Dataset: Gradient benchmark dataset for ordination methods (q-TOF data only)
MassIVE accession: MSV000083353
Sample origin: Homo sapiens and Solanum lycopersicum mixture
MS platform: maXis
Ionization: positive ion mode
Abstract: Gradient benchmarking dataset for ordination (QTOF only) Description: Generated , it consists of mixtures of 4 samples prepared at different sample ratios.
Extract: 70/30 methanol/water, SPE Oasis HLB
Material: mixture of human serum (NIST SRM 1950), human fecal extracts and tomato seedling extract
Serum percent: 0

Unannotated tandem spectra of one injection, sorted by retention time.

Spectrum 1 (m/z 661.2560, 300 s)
very strong | 619.2397
strong | 559.2181, 620.2445
medium | 181.0539, 214.0579, 325.0942, 339.2086, 351.1466, 366.1555, 379.1584, 464.1777, 497.1741, 557.2316, 560.2181, 587.2097, 602.0259, 621.2426
weak | 177.0541, 191.9754, 208.0421, 363.2109

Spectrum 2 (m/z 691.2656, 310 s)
very strong | 691.2605
medium | 540.0071, 601.2375, 632.2482
weak | 195.1255, 201.0162, 251.0914, 295.2245, 297.1374, 321.1291, 333.2068, 335.0924, 347.1948, 367.2468, 458.1888, 475.9958, 519.9981, 529.1558, 530.1819, 571.1779, 572.1791, 573.2424, 574.2416, 582.0353, 589.2176, 602.0190, 603.2347, 611.2238, 616.2358, 622.0175, 633.2486, 660.2359, 661.2427, 662.2441, 676.2270, 677.2505

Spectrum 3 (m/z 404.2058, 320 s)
very strong | 105.0711, 121.0638
medium | 91.0559, 93.0718, 103.0504, 106.0757, 110.9748, 111.0469, 115.9616, 119.0484, 135.9724, 147.0662, 177.0019, 193.0878, 203.0222, 213.0086, 373.9596
weak | 79.0423, 105.0492, 185.0105, 221.0263

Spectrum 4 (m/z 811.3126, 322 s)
very strong | 425.1385
strong | 409.1644
medium | 129.0976, 133.0694, 184.0759, 410.1606, 426.1358, 427.1435, 589.1820, 590.2009, 591.1802, 651.2987, 723.3935
weak | 622.0261

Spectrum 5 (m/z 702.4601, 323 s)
very strong | 316.2835
medium | 280.2660, 298.2757, 317.2894
weak | 281.2634, 299.2764, 409.1583

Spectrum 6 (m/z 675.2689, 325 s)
very strong | 675.2646
medium | 644.2484, 660.2396, 661.2511
weak | 172.9997, 214.1756, 223.0901, 229.1218, 316.2867, 331.1826, 474.1574, 530.2249, 555.1767, 556.1842, 557.2184, 569.2076, 573.2175, 585.2369, 591.1958, 602.0204, 617.2248, 633.2490, 634.2596, 643.2383, 646.2577, 647.2495, 662.2348, 673.3373

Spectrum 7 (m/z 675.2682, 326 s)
very strong | 675.2662
medium | 644.2504, 660.2430, 661.2455
weak | 416.3735, 445.1838, 485.1807, 495.1626, 497.1782, 498.1857, 499.1773, 529.2127, 545.2203, 555.1885, 556.1929, 557.1990, 558.1809, 573.1954, 574.1982, 585.2322, 601.2321, 616.2171, 617.2163, 618.2294, 633.2752, 643.2395, 645.2468, 646.2495, 647.2168, 657.2484, 658.2546, 662.2509, 663.2385, 673.3405

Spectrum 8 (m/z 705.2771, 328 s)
very strong | 705.2811
medium | 306.1266, 615.2484, 646.2693, 647.2584, 673.2452, 674.2522, 690.2623
weak | 155.0677, 191.1112, 255.0566, 265.0918, 277.0856, 305.1593, 325.1434, 525.1671, 545.2008, 555.1756, 602.0162, 622.0253, 631.2280, 645.2371

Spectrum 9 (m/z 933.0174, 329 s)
very strong | 187.1081
medium | 107.0838, 129.1018, 139.1478, 181.0983, 188.1148, 195.1127, 209.0882, 274.1285, 298.1433, 300.1418, 320.1062, 343.1530, 410.2358, 443.2237, 479.1403, 499.2821, 500.2878, 528.7999, 553.0954, 692.3646, 772.3051

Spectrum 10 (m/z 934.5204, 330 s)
very strong | 187.1082
strong | 129.1032, 188.1104, 209.0929
medium | 86.0971, 143.1153, 181.0980, 199.0656, 201.0868, 242.1872, 286.1810, 298.1495, 298.2070, 316.1524, 365.2258, 426.2736, 479.1714, 481.2904, 487.3331, 499.2827, 525.2620, 720.3660

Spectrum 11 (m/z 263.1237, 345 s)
very strong | 131.0024, 149.0129
strong | 167.0224
medium | 91.0530, 93.0719, 97.0283, 98.9749, 100.9927, 112.9941, 116.9862, 132.0068, 134.9935, 143.0059, 152.9877, 171.0005, 191.0219
weak | 99.0446, 100.9752, 110.0326, 110.9746, 119.0870, 128.0707, 158.9926, 159.1185, 177.0082, 178.0089, 189.0104, 190.0358, 195.0441, 201.0046, 203.0238, 217.0764, 219.0194, 231.0914, 237.0376, 248.0951

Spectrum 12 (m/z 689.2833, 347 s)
very strong | 689.2816
medium | 657.2587, 658.2601, 659.2643, 660.2637, 671.2715, 672.2736
weak | 497.1833, 498.1910, 511.1909, 513.2113, 528.1671, 555.1896, 556.1921, 557.2045, 558.2128, 573.2047, 629.2274, 630.2314, 631.2276, 632.2477, 643.2418, 644.2473, 657.1985, 661.2551, 661.3019, 673.2745, 674.2565, 675.2866, 676.2664

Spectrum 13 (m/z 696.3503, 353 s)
very strong | 358.1648
strong | 261.2220, 358.6662, 537.3021
medium | 149.1334, 156.0375, 228.0556, 243.2121, 262.2244, 277.1385, 293.0541, 311.0701, 321.0512, 335.2565, 353.2674, 359.1655, 365.1044, 421.1290, 538.3054, 696.3483
weak | 147.0303, 159.1199, 177.0032, 191.1411, 196.1087, 279.2358, 317.1785, 335.1918, 336.2573, 347.0940, 359.6773, 360.1551

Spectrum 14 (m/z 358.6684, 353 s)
very strong | 131.0005, 149.0126, 317.1760
strong | 98.9766, 112.9919, 147.0298, 158.9973, 167.0214, 170.9975, 177.0076, 191.0206, 203.0213, 293.0545, 335.1860
medium | 93.0710, 97.0306, 134.9995, 143.0032, 152.9839, 156.0357, 161.0123, 168.0302, 189.0075, 195.0173, 201.0084, 217.0397, 219.0188, 228.0554, 233.0317, 261.0260, 279.0354, 311.0607, 318.1825, 321.0575, 335.2620, 336.1814

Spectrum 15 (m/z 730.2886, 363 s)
very strong | 333.1504
medium | 199.9747, 331.1494, 332.1426, 334.1551, 406.1823, 407.1926
weak | 265.0910, 283.1040, 330.1256, 331.1147, 376.1720

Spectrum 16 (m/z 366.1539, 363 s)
very strong | 145.0286, 177.0543
medium | 117.0350, 136.0531, 137.0608, 149.0581, 151.0759, 161.0609, 166.9876, 219.0608, 225.0925, 253.0875, 285.1107
weak | 108.0264, 131.0875, 134.0368, 144.9653, 146.0354, 151.0440, 160.9733, 164.9919, 168.9635, 185.0100, 185.0579, 186.9644, 187.9747, 190.9945, 206.9948, 238.0563, 255.0747, 259.0895

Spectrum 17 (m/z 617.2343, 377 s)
very strong | 617.2312
strong | 282.9801, 283.0186, 300.9901, 317.1786, 337.2716
medium | 161.0102, 264.9698, 335.1909, 338.2795, 391.2108, 477.9907, 540.0093, 557.2064, 599.2168
weak | 201.0087, 203.0509, 228.9690, 240.9645, 242.9832, 246.9572, 265.0023, 265.9761, 283.9775, 284.0238, 290.9300, 302.0028, 302.9876, 318.1850, 335.1594, 357.0099, 375.0274, 413.9825, 475.9906, 489.1833, 558.0096

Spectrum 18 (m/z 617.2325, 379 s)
very strong | 617.2299
strong | 282.9807, 300.9898, 317.1800
medium | 182.9990, 201.0050, 246.9632, 264.9679, 283.0185, 335.1869, 337.2727, 357.0150, 391.2192, 477.9893, 540.0096, 557.2071
weak | 143.0031, 144.9808, 161.0183, 162.9881, 219.0179, 240.9729, 242.9797, 283.9821, 284.9773, 305.9956, 318.1835, 331.9504, 351.9714, 375.0266, 393.9677, 455.9866, 475.9946, 489.1828, 558.0121, 599.2335

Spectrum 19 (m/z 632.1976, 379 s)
very strong | 333.1501
strong | 371.9793
medium | 109.1005, 205.9858, 206.9961, 245.9823, 262.9341, 270.9553, 298.9557, 312.9662, 330.1305, 331.1384, 332.1469, 334.1541, 335.1565, 335.2550, 336.9671, 354.9761, 363.2523, 364.2591, 372.9818, 373.9775, 374.9870, 473.2016
weak | 141.9703, 198.9655, 217.9925, 220.9955, 230.9981, 240.9816, 280.9382, 281.0820, 314.9564, 407.2023, 410.1876, 436.1873

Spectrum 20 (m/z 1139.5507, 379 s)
very strong | 561.2709
strong | 562.2739
medium | 135.1161, 191.0020, 261.2188, 335.2558, 336.2635, 563.2737, 617.2344
weak | 127.0381, 149.1342, 159.1155, 161.1331, 209.0102, 262.2262

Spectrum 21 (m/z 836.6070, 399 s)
very strong | 836.6017
medium | 114.0935, 253.1929, 255.2041, 261.2267, 818.5660
weak | 95.0867, 109.1011, 127.0561, 131.0871, 135.1214, 147.1190, 157.0976, 159.1132, 183.1130, 259.2094, 262.2337, 271.1981, 325.2033, 347.1802, 396.3287, 414.3397, 431.2467, 540.0654, 551.5237, 602.1935, 767.1306, 819.5833, 833.4622, 834.4858

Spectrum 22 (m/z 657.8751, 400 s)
very strong | 239.2363, 313.2737
strong | 314.2773
medium | 109.1000, 240.2408, 257.2469, 315.2794, 331.2838, 657.8777
weak | 123.1169, 221.2278, 347.1710

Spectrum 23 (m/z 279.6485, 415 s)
very strong | 184.0733
strong | 104.1081, 112.9910, 172.9499, 216.9769
medium | 86.0997, 94.0770, 95.0844, 98.9819, 110.9808, 118.9208, 121.1012, 124.9993, 131.0001, 135.9255, 136.9314, 137.0954, 140.9313, 147.1197, 149.0164, 154.9416, 162.9455, 163.0114, 163.0255, 180.9552, 190.9619, 198.9704, 201.9243, 203.0181, 203.9097, 210.9713, 228.9758, 236.9804, 240.0977, 258.0393
weak | 150.0368

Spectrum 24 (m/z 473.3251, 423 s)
very strong | 473.3229
strong | 313.2706, 433.2277
medium | 101.0553, 105.0693, 107.0877, 119.0874, 121.0987, 137.0984, 150.0876, 151.0704, 154.9453, 159.1138, 165.0933, 173.1348, 178.0476, 179.0561, 185.1282, 189.1653, 190.1659, 192.1843, 195.0026, 196.0611, 197.0623, 201.1640, 203.1759, 215.1404, 219.1757, 229.1978, 237.2280, 245.2238, 281.1035, 308.9496, 313.2296, 326.9547, 456.3481

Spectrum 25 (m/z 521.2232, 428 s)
very strong | 184.0724
medium | 101.0407, 104.1082, 107.0856, 124.9991, 136.9312, 154.9435, 165.0912, 172.9506, 185.0754, 190.9638, 228.9780, 246.9855, 337.2686, 349.2430, 447.1770, 465.1922, 521.2287
weak | 186.0753, 192.9495, 295.1583, 429.1833, 430.1794, 501.3459, 502.3354

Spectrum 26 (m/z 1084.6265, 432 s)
very strong | 492.3098
strong | 493.3122
medium | 321.2589, 339.2692, 494.3167, 510.3208, 511.3242, 528.3292
weak | 529.3381

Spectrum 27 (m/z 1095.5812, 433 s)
very strong | 539.2885
strong | 239.2368, 540.2912
medium | 190.9989, 313.2741, 541.2902
weak | 209.0122, 240.2408

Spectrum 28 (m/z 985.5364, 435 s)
very strong | 539.2881
strong | 169.0258, 239.2373, 540.2919
medium | 123.1153, 127.0390, 190.9989, 261.2173, 313.2754, 541.2880
weak | 113.0014, 172.9884, 192.0073, 240.2412, 243.2102, 429.2390

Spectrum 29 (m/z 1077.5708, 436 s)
very strong | 539.2885
strong | 239.2370, 540.2878
medium | 191.0003, 239.2121, 313.2767, 314.2750, 496.3472, 539.2078, 541.2958, 622.0377
weak | 127.0413, 209.0151, 240.2478, 257.2411, 520.3369, 595.2474, 596.2603

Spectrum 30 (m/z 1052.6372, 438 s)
very strong | 496.3386
strong | 184.0729, 497.3437
medium | 104.1083, 478.3313
weak | 498.3467
